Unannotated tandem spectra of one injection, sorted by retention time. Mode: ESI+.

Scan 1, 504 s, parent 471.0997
116.055   15 | 117.055   7 | 120.966   6 | 140.151   6 | 172.117   25
173.119   10 | 184.889   5 | 192.072   5 | 221.972   5 | 290.168   6
422.379   5 | 436.392   5 | 462.932   7 | 469.387   100

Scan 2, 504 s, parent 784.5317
107.071   20 | 121.099   5 | 122.056   5 | 122.097   100 | 123.098   17
124.085   7 | 226.951   10 | 439.216   8 | 452.304   8 | 495.269   15
551.335   8 | 607.379   5 | 608.379   5 | 782.539   6

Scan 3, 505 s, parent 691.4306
205.086   65 | 223.099   16 | 233.080   30 | 251.093   93 | 252.095   21
325.165   30 | 519.297   20 | 579.322   16 | 631.423   46 | 632.435   18
687.440   29 | 688.458   46 | 689.489   21 | 691.439   100

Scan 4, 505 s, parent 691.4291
205.088   72 | 223.100   18 | 233.082   13 | 251.093   81 | 325.162   24
519.290   15 | 579.318   21 | 631.417   25 | 687.441   18 | 688.452   31
689.421   14 | 689.481   19 | 689.502   26 | 691.439   100

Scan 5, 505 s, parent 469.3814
116.053   15 | 128.146   8 | 136.860   6 | 172.116   38 | 173.122   7
182.894   9 | 205.097   7 | 242.277   7 | 254.284   6 | 286.039   7
288.177   6 | 427.288   6 | 444.117   8 | 469.387   100

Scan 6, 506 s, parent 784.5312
107.072   12 | 122.097   100 | 123.094   13 | 124.086   8 | 133.988   4
158.964   5 | 184.896   3 | 335.211   3 | 439.205   6 | 495.258   6
496.266   4 | 551.323   5 | 552.321   4 | 782.551   5

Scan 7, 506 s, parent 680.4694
251.044   15 | 327.074   25 | 383.143   38 | 439.204   68 | 440.208   25
495.267   94 | 496.270   34 | 551.330   100 | 552.325   27 | 607.395   92
608.395   21 | 663.443   18 | 677.490   22 | 678.472   20

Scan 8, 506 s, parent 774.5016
108.080   38 | 109.076   26 | 242.154   18 | 265.080   15 | 277.105   15
316.164   18 | 332.138   14 | 334.171   24 | 428.239   16 | 602.365   37
712.464   16 | 714.487   24 | 772.490   33 | 774.513   100

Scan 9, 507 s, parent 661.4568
179.070   29 | 189.056   26 | 207.067   36 | 225.076   68 | 327.079   22
377.192   31 | 383.142   37 | 439.205   33 | 489.317   33 | 495.263   55
496.268   18 | 551.323   22 | 601.442   43 | 661.464   100

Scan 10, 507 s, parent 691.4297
177.091   18 | 187.075   21 | 205.086   44 | 206.099   15 | 223.094   23
233.080   34 | 251.093   63 | 269.103   30 | 519.288   14 | 579.316   15
631.414   28 | 688.446   40 | 689.494   36 | 691.436   100

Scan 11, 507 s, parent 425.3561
118.925   22 | 134.996   12 | 149.135   16 | 285.171   12 | 319.102   14
321.168   12 | 357.145   11 | 361.385   18 | 411.195   11 | 418.671   10
420.518   12 | 421.997   14 | 423.237   11 | 425.359   100

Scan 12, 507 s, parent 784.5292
106.067   5 | 122.097   100 | 123.096   12 | 124.086   16 | 226.956   3
251.117   3 | 439.208   6 | 495.266   7 | 551.331   10 | 552.344   3
608.391   4 | 663.449   6 | 686.441   5 | 726.506   4

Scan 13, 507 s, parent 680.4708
327.078   14 | 363.179   11 | 383.143   19 | 384.144   25 | 439.205   71
440.205   14 | 495.265   100 | 496.267   28 | 551.324   63 | 552.332   23
607.389   27 | 608.397   13 | 663.459   17 | 664.447   14

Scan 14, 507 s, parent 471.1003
100.959   14 | 116.053   62 | 117.057   13 | 119.049   17 | 128.146   13
129.989   15 | 172.115   100 | 173.116   35 | 174.099   16 | 208.077   14
286.035   17 | 346.250   14 | 469.320   14 | 469.384   47

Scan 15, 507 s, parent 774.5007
108.079   31 | 109.078   31 | 213.105   23 | 260.168   31 | 277.108   29
306.170   26 | 316.154   38 | 334.169   39 | 335.185   23 | 713.486   24
714.481   31 | 715.487   44 | 772.495   32 | 774.509   100

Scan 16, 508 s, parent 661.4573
161.061   24 | 207.064   25 | 225.077   78 | 327.079   52 | 377.195   22
383.144   52 | 439.202   71 | 440.211   34 | 489.322   35 | 495.268   100
496.270   25 | 551.331   45 | 658.495   22 | 661.464   70

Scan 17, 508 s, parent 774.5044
108.081   91 | 135.004   27 | 214.159   30 | 260.165   30 | 277.110   37
288.163   44 | 295.118   54 | 445.305   33 | 495.272   39 | 604.385   30
714.475   42 | 715.502   71 | 772.498   69 | 774.503   100

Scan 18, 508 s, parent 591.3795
167.064   63 | 184.983   55 | 211.059   73 | 271.240   55 | 307.116   55
319.182   62 | 505.285   60 | 531.371   100 | 532.379   80 | 533.366   73
545.384   72 | 546.370   65 | 576.163   55 | 589.433   87

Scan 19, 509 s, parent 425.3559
111.080   57 | 135.001   43 | 148.937   55 | 158.022   75 | 235.135   68
242.083   92 | 254.012   74 | 309.276   87 | 310.291   55 | 317.903   66
354.170   58 | 357.146   68 | 376.308   100 | 379.690   51

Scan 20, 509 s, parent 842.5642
175.125   42 | 176.145   57 | 182.188   46 | 226.951   94 | 242.123   43
272.163   56 | 282.154   94 | 300.161   52 | 305.148   65 | 346.166   100
672.439   54 | 722.532   68 | 782.538   75 | 783.564   94

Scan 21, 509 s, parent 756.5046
123.120   21 | 159.962   19 | 246.156   23 | 308.149   18 | 320.150   19
377.174   24 | 424.280   25 | 450.238   19 | 571.395   19 | 685.443   100
686.431   51 | 687.447   45 | 688.469   30 | 689.477   18

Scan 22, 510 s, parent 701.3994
122.093   38 | 148.071   32 | 159.969   35 | 175.069   32 | 197.032   41
219.067   43 | 226.954   100 | 227.195   32 | 362.200   45 | 362.929   32
371.172   35 | 461.280   34 | 479.290   36 | 644.441   36

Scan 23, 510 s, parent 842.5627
177.145   23 | 178.163   30 | 226.955   39 | 254.155   26 | 272.168   26
282.156   27 | 300.161   34 | 305.142   26 | 318.164   23 | 346.167   60
371.173   23 | 782.552   40 | 783.561   25 | 842.570   100

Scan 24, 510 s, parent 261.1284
145.068   32 | 206.080   60 | 232.123   100 | 244.931   47 | 245.111   56
247.122   77 | 248.140   49

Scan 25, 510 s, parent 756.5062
149.051   15 | 155.882   13 | 226.953   20 | 249.129   14 | 320.151   15
424.274   15 | 432.262   14 | 439.219   22 | 472.050   14 | 585.394   18
685.436   100 | 686.442   21 | 688.446   17 | 689.487   17

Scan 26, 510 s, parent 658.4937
131.927   20 | 159.117   21 | 207.062   26 | 225.078   78 | 383.143   33
434.258   44 | 439.210   29 | 489.320   28 | 495.266   40 | 546.377   50
549.335   41 | 601.440   28 | 656.475   25 | 658.501   100

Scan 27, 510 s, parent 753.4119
95.074   10 | 226.956   11 | 485.783   10 | 685.434   100 | 686.444   33
687.440   18 | 688.472   19 | 709.378   24 | 710.386   10 | 711.379   23
712.387   11 | 720.510   10 | 751.479   13 | 751.522   13

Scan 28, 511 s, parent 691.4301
205.085   24 | 216.098   14 | 233.082   25 | 251.092   100 | 252.098   14
269.105   16 | 311.112   16 | 628.459   20 | 629.462   18 | 631.416   16
687.440   28 | 688.459   44 | 689.476   43 | 691.434   53

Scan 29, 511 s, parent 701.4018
129.991   70 | 158.962   77 | 216.921   67 | 226.950   100 | 309.663   67
311.290   80 | 349.138   76 | 360.325   69 | 388.835   63 | 427.325   71
499.333   69 | 589.379   71 | 683.051   63 | 686.434   83

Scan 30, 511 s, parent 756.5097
158.961   19 | 226.951   29 | 247.144   19 | 256.134   22 | 302.139   17
320.154   28 | 472.262   22 | 584.388   28 | 685.431   57 | 686.435   100
687.439   16 | 688.456   24 | 703.441   18 | 753.500   17

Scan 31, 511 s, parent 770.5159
108.081   100 | 109.077   11 | 158.965   11 | 259.119   8 | 287.124   8
332.155   8 | 384.670   8 | 438.268   9 | 477.310   9 | 495.281   10
551.330   11 | 685.442   14 | 686.450   8 | 714.493   8

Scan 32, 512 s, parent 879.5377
133.070   4 | 197.978   4 | 213.142   7 | 216.932   4 | 217.106   100
218.110   11 | 218.163   4 | 226.958   10 | 265.966   6 | 270.983   4
277.102   5 | 286.039   5 | 472.099   4 | 685.424   4

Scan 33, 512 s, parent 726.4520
685.435   100 | 686.439   34 | 687.442   11

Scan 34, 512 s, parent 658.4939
117.051   16 | 144.037   17 | 207.063   29 | 225.076   31 | 383.143   31
434.254   25 | 439.208   46 | 495.265   40 | 546.382   22 | 550.357   17
551.329   34 | 601.460   22 | 656.484   20 | 658.496   100

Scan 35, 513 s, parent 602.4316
133.064   27 | 135.044   11 | 161.061   20 | 179.071   31 | 189.056   34
207.066   54 | 225.077   100 | 321.131   20 | 433.254   44 | 493.277   28
545.384   70 | 546.386   24 | 600.426   27 | 602.439   36

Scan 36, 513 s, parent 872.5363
191.110   21 | 213.140   63 | 298.171   23 | 326.168   26 | 344.186   24
345.207   25 | 372.188   34 | 493.303   27 | 701.467   25 | 752.511   21
812.599   30 | 813.560   25 | 813.625   23 | 872.547   100

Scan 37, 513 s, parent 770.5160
108.080   100 | 109.078   31 | 128.065   12 | 158.965   16 | 226.952   17
294.960   12 | 318.769   12 | 332.148   12 | 389.208   12 | 421.245   16
421.270   17 | 552.335   17 | 710.505   13 | 753.706   12

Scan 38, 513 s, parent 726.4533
685.436   100 | 686.438   51 | 687.443   12

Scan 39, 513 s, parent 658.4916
193.107   28 | 207.065   36 | 225.077   100 | 335.233   24 | 363.162   24
383.040   25 | 439.201   29 | 489.323   43 | 495.266   29 | 546.376   25
547.397   23 | 549.349   24 | 551.337   32 | 658.498   91

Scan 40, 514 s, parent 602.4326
105.072   13 | 133.065   37 | 161.060   41 | 179.072   35 | 189.052   29
207.066   54 | 225.077   100 | 378.191   11 | 433.254   43 | 488.303   14
490.320   10 | 493.278   17 | 545.379   43 | 600.426   13

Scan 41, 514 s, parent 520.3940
149.099   35 | 165.117   38 | 184.886   61 | 188.125   35 | 204.138   33
210.180   32 | 224.875   36 | 232.133   35 | 236.136   31 | 250.143   100
251.151   43 | 278.145   35 | 363.394   40 | 517.377   52

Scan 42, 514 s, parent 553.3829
129.964   15 | 137.105   15 | 201.090   14 | 215.949   16 | 299.356   14
348.859   13 | 397.140   13 | 399.269   13 | 492.535   16 | 550.401   14
550.627   28 | 551.350   20 | 551.636   28 | 553.385   100

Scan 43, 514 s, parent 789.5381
122.099   39 | 124.089   53 | 130.159   40 | 226.958   27 | 235.096   24
300.164   28 | 551.327   22 | 677.426   23 | 727.507   36 | 728.535   29
729.531   40 | 786.515   53 | 787.515   80 | 789.548   100

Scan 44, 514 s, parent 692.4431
151.077   21 | 187.079   20 | 205.085   29 | 226.953   34 | 228.087   21
233.082   25 | 234.085   35 | 251.094   100 | 252.103   33 | 311.299   29
633.450   21 | 689.476   32 | 689.507   43 | 690.478   22

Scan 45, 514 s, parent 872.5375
96.063   41 | 211.130   48 | 213.142   74 | 226.953   47 | 265.959   66
323.111   42 | 326.169   59 | 328.911   47 | 332.167   45 | 701.395   46
753.509   51 | 812.532   46 | 813.549   44 | 872.550   100

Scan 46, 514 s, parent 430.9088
127.071   38 | 158.965   42 | 178.161   48 | 182.893   33 | 184.894   37
256.868   37 | 310.277   42 | 311.295   100 | 311.333   32 | 313.302   32
322.161   33 | 331.182   33 | 373.253   42 | 429.327   87

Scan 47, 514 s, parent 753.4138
226.950   64 | 274.149   52 | 320.152   91 | 472.284   59 | 584.393   100
644.422   59 | 685.432   93 | 686.443   72 | 697.531   57 | 709.382   72
710.386   63 | 711.390   63 | 712.382   59 | 751.512   63

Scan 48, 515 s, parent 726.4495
685.437   100 | 686.438   40 | 687.439   11

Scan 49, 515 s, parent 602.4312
133.065   16 | 161.057   15 | 179.068   14 | 180.070   13 | 207.066   26
225.079   62 | 243.080   14 | 381.167   13 | 433.262   13 | 490.314   32
493.278   35 | 545.383   41 | 600.423   33 | 602.440   100

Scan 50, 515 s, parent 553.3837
158.996   39 | 175.029   36 | 209.013   38 | 215.090   37 | 352.661   39
382.207   38 | 394.155   37 | 414.362   37 | 509.795   37 | 518.346   51
550.629   100 | 551.348   81 | 551.372   50 | 551.633   40

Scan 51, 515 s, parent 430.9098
104.952   40 | 107.966   36 | 149.019   36 | 156.983   29 | 158.966   48
221.116   39 | 250.884   36 | 279.223   37 | 309.250   33 | 311.294   100
351.258   36 | 368.339   37 | 428.268   31 | 429.310   48

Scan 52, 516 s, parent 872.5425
211.124   31 | 213.139   32 | 217.118   23 | 225.930   24 | 265.967   24
270.149   26 | 277.105   27 | 326.174   40 | 360.003   26 | 372.172   26
447.908   38 | 451.249   29 | 469.264   24 | 872.547   100

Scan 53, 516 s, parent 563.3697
132.983   27 | 143.963   28 | 158.964   38 | 226.949   88 | 230.117   29
257.037   31 | 283.288   37 | 315.102   30 | 347.255   35 | 390.127   28
397.299   38 | 487.516   28 | 560.333   31 | 561.398   100

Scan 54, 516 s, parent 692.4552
184.896   34 | 205.090   58 | 226.953   38 | 233.079   45 | 244.750   41
251.093   60 | 256.157   35 | 284.141   42 | 311.296   67 | 363.220   34
610.467   46 | 629.462   39 | 632.455   62 | 689.504   100

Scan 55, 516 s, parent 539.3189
147.064   13 | 173.091   6 | 184.887   9 | 235.116   7 | 334.180   6
359.934   6 | 385.155   7 | 441.217   38 | 442.216   11 | 493.218   6
497.278   100 | 498.287   31 | 499.277   11 | 537.397   10

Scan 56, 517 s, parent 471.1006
105.139   12 | 116.050   39 | 117.058   15 | 122.100   12 | 158.976   12
172.117   100 | 173.115   18 | 177.078   12 | 252.871   11 | 270.024   12
286.052   11 | 444.166   11 | 469.324   12 | 469.387   27

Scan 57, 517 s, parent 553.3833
152.012   25 | 237.110   32 | 291.242   24 | 298.358   22 | 313.171   27
351.048   24 | 369.205   25 | 409.655   22 | 550.423   24 | 550.628   66
551.364   100 | 551.437   33 | 551.623   55 | 553.386   39

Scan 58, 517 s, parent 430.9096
140.106   46 | 150.024   43 | 158.966   35 | 184.885   41 | 232.007   44
263.888   45 | 311.293   86 | 312.309   39 | 313.307   43 | 371.151   43
389.164   37 | 416.219   38 | 417.312   39 | 429.312   100

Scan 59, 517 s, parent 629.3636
155.083   13 | 158.958   14 | 173.096   15 | 270.980   12 | 297.292   14
312.305   12 | 327.195   15 | 376.006   11 | 535.790   15 | 598.400   11
626.376   21 | 626.417   22 | 627.413   19 | 629.372   100

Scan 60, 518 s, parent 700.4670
219.134   13 | 228.139   16 | 229.129   16 | 246.148   39 | 256.133   24
274.145   20 | 275.146   12 | 317.171   16 | 320.150   37 | 416.205   34
417.205   14 | 528.326   49 | 640.452   43 | 700.474   100

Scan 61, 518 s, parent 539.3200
129.941   19 | 183.219   24 | 184.891   34 | 212.105   17 | 441.217   28
442.217   26 | 497.067   18 | 497.278   100 | 498.289   50 | 536.334   22
537.322   25 | 537.390   28 | 537.427   17 | 539.323   19

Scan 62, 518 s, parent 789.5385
189.091   16 | 207.103   22 | 254.158   22 | 279.087   38 | 346.168   19
505.276   25 | 617.405   24 | 677.419   22 | 729.521   31 | 786.511   28
786.590   18 | 787.523   46 | 787.584   23 | 789.544   100

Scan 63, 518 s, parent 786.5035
122.099   76 | 123.090   53 | 189.094   41 | 207.098   41 | 251.085   35
279.087   50 | 282.149   42 | 297.094   39 | 346.162   44 | 393.146   37
617.407   79 | 666.461   37 | 729.518   37 | 786.510   100

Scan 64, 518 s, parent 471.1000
116.051   53 | 118.065   14 | 129.980   15 | 145.099   13 | 172.040   15
172.117   100 | 181.942   15 | 324.124   12 | 342.317   14 | 407.197   11
469.220   12 | 469.285   12 | 469.387   19 | 471.098   13

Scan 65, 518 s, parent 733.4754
226.954   53 | 233.086   25 | 296.123   25 | 322.871   25 | 337.092   33
338.102   38 | 417.288   34 | 449.219   33 | 505.319   25 | 561.341   56
562.338   28 | 622.367   29 | 673.472   62 | 733.482   100

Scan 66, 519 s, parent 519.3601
149.046   6 | 184.885   6 | 251.048   7 | 295.117   15 | 298.350   7
298.828   6 | 323.133   6 | 334.191   6 | 407.241   49 | 408.242   18
461.340   6 | 473.312   7 | 517.367   24 | 519.366   100

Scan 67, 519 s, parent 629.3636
134.999   55 | 145.964   53 | 158.963   100 | 181.054   57 | 255.158   48
267.196   53 | 291.881   54 | 301.083   47 | 409.174   53 | 423.208   53
537.284   52 | 563.364   54 | 592.838   53 | 626.941   65

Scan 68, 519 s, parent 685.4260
165.061   51 | 192.030   41 | 200.103   40 | 212.135   47 | 226.957   47
246.143   44 | 275.095   42 | 349.198   43 | 514.315   65 | 519.367   100
520.371   72 | 521.366   44 | 647.354   48 | 672.544   46

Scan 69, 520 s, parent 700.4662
201.131   8 | 216.107   9 | 228.137   13 | 256.136   13 | 274.146   12
320.152   29 | 321.152   10 | 416.203   16 | 528.332   21 | 529.335   12
588.353   9 | 640.454   27 | 641.458   13 | 700.475   100

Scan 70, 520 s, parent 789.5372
207.105   12 | 217.085   16 | 226.954   12 | 235.098   12 | 251.094   16
279.091   23 | 505.274   19 | 617.401   17 | 618.389   10 | 677.424   10
730.532   9 | 786.521   10 | 786.592   14 | 789.549   100

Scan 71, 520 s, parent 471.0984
116.052   27 | 117.100   15 | 124.016   11 | 133.004   12 | 135.006   13
158.097   11 | 159.974   10 | 172.116   100 | 173.125   13 | 225.900   13
268.030   11 | 288.028   11 | 302.868   14 | 401.268   11

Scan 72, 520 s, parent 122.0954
106.066   33 | 107.074   100 | 108.075   13 | 120.086   21

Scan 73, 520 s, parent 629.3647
135.015   40 | 158.968   30 | 171.029   30 | 221.074   34 | 226.959   34
252.969   28 | 305.906   36 | 515.270   28 | 526.361   27 | 598.908   30
601.175   33 | 626.398   30 | 627.419   33 | 629.369   100

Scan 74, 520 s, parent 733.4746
158.965   26 | 280.091   15 | 337.091   21 | 449.218   21 | 450.218   13
561.333   28 | 562.348   27 | 612.481   13 | 621.375   13 | 673.463   26
674.463   21 | 730.521   12 | 731.501   14 | 733.485   100

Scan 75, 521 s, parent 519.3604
224.929   2 | 277.103   3 | 287.148   2 | 295.115   8 | 314.219   2
333.174   2 | 351.179   2 | 407.243   37 | 408.244   7 | 409.246   3
464.304   2 | 491.731   2 | 517.377   2 | 519.368   100

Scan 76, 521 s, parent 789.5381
189.093   12 | 226.955   17 | 233.085   17 | 235.100   13 | 279.083   44
297.098   15 | 505.276   15 | 617.406   12 | 728.514   10 | 729.528   15
730.541   17 | 786.526   11 | 787.546   12 | 789.547   100

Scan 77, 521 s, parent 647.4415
172.111   7 | 186.097   7 | 214.125   8 | 226.958   7 | 298.213   7
423.203   9 | 497.796   7 | 535.317   33 | 535.400   7 | 536.324   11
537.328   11 | 644.440   8 | 645.491   17 | 647.450   100

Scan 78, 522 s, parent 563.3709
107.044   16 | 139.015   19 | 158.968   36 | 263.869   15 | 268.053   17
268.888   16 | 281.300   15 | 282.278   15 | 282.302   15 | 313.334   15
445.334   15 | 560.409   19 | 561.395   48 | 563.379   100

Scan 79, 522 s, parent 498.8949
109.067   40 | 153.050   44 | 158.965   100 | 159.969   43 | 181.046   97
226.952   45 | 243.130   39 | 255.225   38 | 267.122   40 | 345.204   39
372.259   61 | 390.259   65 | 496.310   41 | 497.379   91

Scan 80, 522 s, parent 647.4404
156.998   4 | 216.933   4 | 226.942   4 | 247.241   5 | 327.182   5
364.234   4 | 423.201   6 | 517.298   4 | 535.327   36 | 536.333   12
545.368   6 | 631.566   4 | 645.513   7 | 647.448   100

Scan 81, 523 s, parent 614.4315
113.059   16 | 123.948   16 | 283.267   14 | 327.935   19 | 334.138   16
388.855   16 | 390.186   31 | 392.186   16 | 428.253   33 | 447.258   17
502.317   100 | 503.323   27 | 610.237   18 | 612.412   15

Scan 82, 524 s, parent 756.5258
158.960   36 | 201.141   36 | 205.044   37 | 214.119   35 | 256.129   36
274.146   100 | 302.145   50 | 501.335   39 | 575.413   37 | 583.325   41
584.390   61 | 585.403   48 | 696.514   87 | 697.505   42

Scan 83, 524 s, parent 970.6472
226.952   32 | 242.938   20 | 243.949   25 | 268.957   21 | 309.128   26
326.171   32 | 327.170   27 | 344.195   24 | 372.176   26 | 400.187   19
418.186   23 | 738.462   23 | 910.653   44 | 970.657   100

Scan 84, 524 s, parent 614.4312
135.001   6 | 218.117   8 | 255.234   11 | 334.129   10 | 390.194   58
391.196   20 | 394.452   7 | 428.241   9 | 502.316   100 | 503.318   22
558.379   12 | 581.104   7 | 612.424   12 | 612.537   7

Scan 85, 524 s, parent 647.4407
129.989   6 | 145.952   6 | 216.110   6 | 217.873   6 | 270.994   6
423.208   8 | 424.209   14 | 500.305   6 | 535.321   25 | 536.328   10
603.403   6 | 609.284   6 | 645.489   17 | 647.450   100

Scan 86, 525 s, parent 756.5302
159.967   67 | 284.138   67 | 302.136   83 | 320.149   72 | 351.878   61
472.269   86 | 473.262   65 | 501.317   66 | 532.293   85 | 533.300   80
644.410   80 | 695.342   74 | 697.521   74 | 712.380   100

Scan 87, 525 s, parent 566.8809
158.965   68 | 159.160   36 | 199.173   37 | 225.195   43 | 226.953   100
230.854   40 | 240.967   42 | 310.319   38 | 311.302   41 | 380.801   45
399.116   39 | 528.639   51 | 563.381   60 | 564.379   41

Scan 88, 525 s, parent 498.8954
95.090   73 | 107.965   66 | 140.144   58 | 158.967   100 | 184.889   61
218.113   60 | 226.955   76 | 251.813   63 | 307.772   61 | 384.234   75
455.324   58 | 457.275   61 | 496.452   64 | 497.262   88

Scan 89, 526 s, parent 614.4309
173.086   13 | 244.934   14 | 284.270   12 | 309.321   12 | 334.116   12
335.194   12 | 373.177   13 | 390.105   12 | 390.192   58 | 391.199   13
446.251   18 | 447.274   18 | 502.317   100 | 503.315   53

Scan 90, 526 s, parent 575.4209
129.988   7 | 142.938   7 | 165.039   7 | 213.116   7 | 226.952   7
331.212   8 | 342.179   8 | 351.176   21 | 463.300   40 | 464.315   20
465.311   10 | 573.403   13 | 573.525   16 | 575.429   100

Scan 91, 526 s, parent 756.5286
122.098   56 | 200.129   58 | 226.955   56 | 228.140   88 | 310.246   62
335.974   55 | 472.270   67 | 533.292   56 | 584.395   94 | 644.401   100
645.431   75 | 711.381   67 | 712.385   82 | 754.517   65

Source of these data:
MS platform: maXis
This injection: run type: standard; method: Bruker maXis qTOF, positive ESI, C18 reversed phase LC-MS/MS; material: natural product library compound MLS001140964
Data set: NIH Natural Products Library
